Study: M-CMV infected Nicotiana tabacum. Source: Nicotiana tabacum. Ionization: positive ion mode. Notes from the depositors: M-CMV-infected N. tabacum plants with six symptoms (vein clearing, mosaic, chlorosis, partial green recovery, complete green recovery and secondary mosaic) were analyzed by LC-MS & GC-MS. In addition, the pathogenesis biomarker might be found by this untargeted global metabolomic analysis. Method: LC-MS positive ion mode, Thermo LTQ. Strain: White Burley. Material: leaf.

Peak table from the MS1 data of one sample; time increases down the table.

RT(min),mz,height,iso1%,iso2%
0.58,639.2,1.6e4,-,-
0.58,156.9,3.2e4,-,-
0.58,803.7,1.7e4,-,-
0.58,352.0,1.6e4,-,-
0.59,284.7,4.5e4,-,-
0.59,351.0,3.5e4,-,-
0.59,300.9,2.1e4,-,-
0.59,353.0,2.0e4,-,-
0.59,87.0,1.7e4,-,-
0.60,317.3,3.9e4,-,-
0.60,173.0,3.7e4,-,-
0.60,187.0,3.4e4,-,-
0.60,298.7,3.0e4,-,-
0.60,523.0,2.7e4,32,-
0.60,437.1,2.1e4,-,-
0.60,687.7,1.9e4,-,-
0.60,367.3,1.8e4,-,-
0.60,734.7,1.7e4,-,-
0.60,80.2,1.3e4,-,-
0.61,518.8,6.8e4,38,-
0.61,520.8,5.4e4,43,-
0.61,604.8,3.8e4,36,-
0.61,435.0,3.3e4,-,-
0.61,688.7,3.0e4,-,-
0.61,285.7,1.6e4,-,-
0.61,758.9,1.6e4,-,-
0.61,456.9,1.4e4,-,-
0.61,941.6,1.3e4,-,-
0.61,490.8,7.2e4,-,-
0.61,602.6,5.9e4,34,-
0.61,574.7,5.7e4,-,-
0.61,337.1,4.4e4,-,-
0.61,770.6,3.7e4,-,-
0.61,420.8,3.6e4,-,-
0.61,588.8,3.4e4,-,-
0.61,557.0,3.3e4,-,-
0.61,771.8,3.0e4,-,-
0.61,772.6,2.6e4,-,-
0.61,388.8,2.5e4,-,-
0.61,640.7,2.4e4,-,-
0.61,558.9,2.2e4,-,-
0.61,938.5,2.2e4,72,-
0.61,590.7,2.2e4,-,-
0.61,492.9,1.9e4,-,-
0.61,747.6,1.9e4,-,-
0.61,854.6,1.9e4,66,-
0.61,734.2,1.8e4,-,-
0.61,674.6,1.7e4,-,-
0.61,638.9,1.6e4,-,-
0.61,928.5,1.5e4,-,-
0.61,907.8,1.4e4,-,-
0.62,742.6,6.7e4,16,25
0.62,740.6,6.6e4,35,-
0.62,658.7,5.5e4,-,-
0.62,686.8,4.0e4,-,-
0.62,824.5,3.9e4,77,-
0.62,724.6,3.6e4,59,-
0.62,756.6,3.2e4,-,-
0.62,642.6,3.2e4,-,-
0.62,726.7,3.0e4,-,-
0.62,505.0,2.8e4,-,-
0.62,672.5,2.8e4,47,-
0.62,840.6,2.6e4,-,-
0.62,810.7,2.5e4,-,-
0.62,910.4,2.3e4,-,-
0.62,866.6,2.2e4,-,-
0.62,660.8,2.1e4,-,-
0.62,943.6,1.8e4,-,-
0.62,924.6,1.8e4,-,-
0.62,760.8,1.6e4,-,-
0.62,876.3,1.4e4,-,-
0.62,914.6,1.3e4,-,-
0.62,614.3,1.3e4,-,-
0.63,442.9,5.9e4,-,-
0.63,612.7,3.1e4,-,-
0.63,962.4,2.1e4,96,-
0.63,863.7,2.1e4,-,-
0.63,961.5,2.0e4,-,-
0.63,991.7,1.8e4,-,-
0.63,846.4,1.8e4,-,-
0.63,275.0,7.2e4,-,-
0.63,464.9,6.8e4,-,-
0.63,794.5,6.7e4,70,-
0.63,544.0,6.7e4,-,-
0.63,796.5,6.5e4,-,-
0.63,878.5,5.4e4,60,-
0.63,632.7,5.0e4,26,-
0.63,880.5,4.9e4,-,-
0.63,380.9,4.5e4,-,-
0.63,548.7,4.3e4,28,-
0.63,213.1,4.2e4,-,-
0.63,258.9,4.0e4,-,-
0.63,778.5,4.0e4,-,-
0.63,297.0,3.8e4,-,-
0.63,510.8,3.8e4,52,-
0.63,884.5,3.7e4,-,-
0.63,798.5,3.7e4,-,-
0.63,716.7,3.4e4,-,-
0.63,780.5,3.2e4,-,-
0.63,714.6,3.1e4,-,-
